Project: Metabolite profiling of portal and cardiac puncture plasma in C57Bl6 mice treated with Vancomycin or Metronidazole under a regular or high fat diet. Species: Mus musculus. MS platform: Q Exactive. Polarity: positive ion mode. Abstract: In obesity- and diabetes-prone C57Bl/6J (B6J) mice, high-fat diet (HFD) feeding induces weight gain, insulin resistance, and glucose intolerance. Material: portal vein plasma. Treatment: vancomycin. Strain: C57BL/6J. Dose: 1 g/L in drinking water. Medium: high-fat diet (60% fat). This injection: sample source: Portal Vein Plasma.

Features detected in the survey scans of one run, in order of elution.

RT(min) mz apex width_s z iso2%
6.29 751.087 4.0e5 2 - -
6.29 141.000 3.8e5 4 - -
6.29 573.728 2.9e5 1 - -
6.29 300.199 2.8e5 7 - -
6.29 167.048 3.1e6 3 1 -
6.29 376.048 3.0e6 3 1 14
6.29 773.069 6.0e5 4 - -
6.29 775.066 2.4e5 1 - -
6.30 398.030 1.8e6 4 1 10
6.30 273.017 7.2e5 3 - -
6.30 80.024 5.4e5 17 - -
6.30 122.096 4.0e5 13 - -
6.30 627.430 3.5e5 1 - -
6.30 127.027 3.5e5 3 - -
6.30 327.144 2.6e5 2 - -
6.30 520.359 2.6e5 5 - -
6.30 256.174 2.3e5 1 - -
6.30 527.293 1.1e6 3 1 -
6.30 333.124 5.5e5 2 - -
6.30 143.154 3.0e5 13 - -
6.30 540.376 2.1e5 1 - -
6.30 103.053 1.9e5 1 - -
6.31 464.310 3.9e5 2 - -
6.31 467.295 2.9e5 3 - -
6.31 87.055 1.9e5 4 - -
6.31 286.272 5.3e5 3 - -
6.31 319.109 4.8e5 3 - -
6.31 278.123 4.8e5 3 - -
6.31 578.371 3.2e5 3 - -
6.31 126.031 2.7e5 3 - -
6.31 587.282 2.5e5 3 - -
6.31 608.085 2.3e5 2 - -
6.31 574.062 1.9e5 2 - -
6.32 81.017 1.1e6 8 - -
6.32 204.040 1.0e6 3 - -
6.32 195.122 9.9e5 18 - -
6.32 503.293 7.9e5 3 - -
6.32 163.132 7.9e5 20 - -
6.32 171.185 5.2e5 18 - -
6.32 139.122 4.0e5 11 - -
